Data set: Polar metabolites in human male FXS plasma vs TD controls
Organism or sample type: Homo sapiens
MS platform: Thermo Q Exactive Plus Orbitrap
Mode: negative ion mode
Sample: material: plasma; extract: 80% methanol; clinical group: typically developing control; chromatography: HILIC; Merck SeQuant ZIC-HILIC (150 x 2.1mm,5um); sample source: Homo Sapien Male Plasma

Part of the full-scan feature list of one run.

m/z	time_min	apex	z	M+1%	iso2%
414.171	5.85	1.7e5	-	-	-
116.927	5.87	4.4e5	-	-	-
159.077	5.87	1.8e5	-	-	-
265.057	5.87	8.0e4	-	-	-
187.097	5.87	7.9e4	-	-	-
399.030	5.87	7.8e4	-	-	-
84.044	5.87	7.1e4	-	-	-
395.973	5.87	6.8e4	1	17	-
176.082	5.90	1.1e5	-	-	-
94.992	5.90	1.1e5	-	-	-
141.066	5.90	8.0e4	-	-	-
79.029	5.90	7.6e4	-	-	-
215.056	5.90	7.0e4	-	-	-
156.066	5.90	6.5e4	-	-	-
76.003	5.92	1.9e5	-	-	-
587.145	5.92	1.9e5	1	28	6
158.071	5.92	1.4e5	-	-	-
185.046	5.92	9.7e4	-	-	-
380.992	5.92	9.3e4	-	-	-
100.003	5.92	9.0e4	-	-	-
204.981	5.92	8.7e4	-	-	-
99.044	5.92	8.3e4	-	-	-
116.034	5.94	2.8e5	-	-	-
173.056	5.94	2.3e5	-	-	-
130.050	5.94	2.1e5	-	-	-
79.956	5.94	1.7e5	-	-	-
135.011	5.94	1.7e5	-	-	-
249.007	5.95	7.0e4	-	-	-
167.034	5.97	6.2e5	-	-	-
151.039	5.97	1.1e5	-	-	-
376.934	5.97	7.5e4	-	-	-
133.051	5.99	7.0e5	-	-	-
158.081	5.99	1.2e5	-	-	-
169.051	5.99	1.2e5	-	-	-
244.084	5.99	1.1e5	-	-	-
218.068	5.99	9.7e4	-	-	-
190.061	5.99	8.6e4	-	-	-
147.055	5.99	8.5e4	-	-	-
182.046	5.99	8.3e4	-	-	-
170.046	5.99	8.0e4	-	-	-
397.989	5.99	7.1e4	1	11	-
199.097	5.99	6.8e4	-	-	-
151.061	6.02	1.0e5	-	-	-
149.035	6.02	9.0e4	-	-	-
143.070	6.02	8.8e4	-	-	-
201.089	6.02	8.2e4	-	-	-
144.019	6.02	7.6e4	-	-	-
218.104	6.02	6.9e4	-	-	-
244.120	6.02	6.4e4	-	-	-
255.088	6.04	5.5e5	1	13	-
172.070	6.04	1.0e5	-	-	-
307.994	6.04	9.3e4	-	-	-
203.057	6.04	7.6e4	-	-	-
117.045	6.04	6.7e4	-	-	-
278.125	6.04	1.5e5	1	10	-
102.018	6.06	1.2e5	-	-	-
172.951	6.06	7.7e4	-	-	-
299.050	6.09	3.2e5	2	28	-
153.030	6.11	4.5e5	-	-	-
194.905	6.11	4.5e5	-	-	-
194.939	6.11	3.0e5	-	-	-
94.003	6.11	1.6e5	-	-	-
115.014	6.11	7.7e4	-	-	-
139.014	6.11	7.7e4	-	-	-
97.003	6.11	7.3e4	-	-	-
192.077	6.11	6.6e4	-	-	-
183.052	6.14	4.9e5	-	-	-
327.130	6.14	1.6e5	-	-	-
215.067	6.14	1.6e5	-	-	-
197.082	6.14	1.3e5	-	-	-
222.098	6.14	1.2e5	-	-	-
221.067	6.14	1.1e5	-	-	-
95.013	6.14	1.0e5	-	-	-
84.942	6.14	8.5e4	-	-	-
245.067	6.14	7.8e4	-	-	-
178.072	6.14	7.7e4	-	-	-
170.081	6.14	7.1e4	-	-	-
241.038	6.14	6.9e4	-	-	-
113.023	6.16	7.3e5	-	-	-
325.185	6.16	6.7e5	-	-	-
199.037	6.16	1.6e5	-	-	-
140.034	6.16	1.1e5	-	-	-
301.005	6.18	2.9e5	-	-	-
157.061	6.18	2.5e5	-	-	-
217.108	6.18	1.6e5	-	-	-
157.025	6.18	1.2e5	-	-	-
136.990	6.18	9.4e4	-	-	-
185.042	6.18	7.7e4	-	-	-
118.050	6.18	6.7e4	-	-	-
82.040	6.21	7.1e5	-	-	-
153.030	6.21	5.6e5	-	-	-
94.003	6.21	3.1e5	-	-	-
76.003	6.21	2.9e5	-	-	-
111.055	6.21	2.2e5	-	-	-
148.062	6.21	2.0e5	-	-	-
115.014	6.21	1.8e5	-	-	-
176.046	6.21	1.7e5	-	-	-
151.061	6.21	1.7e5	-	-	-
104.024	6.21	1.6e5	-	-	-
312.172	6.21	1.5e5	-	-	-
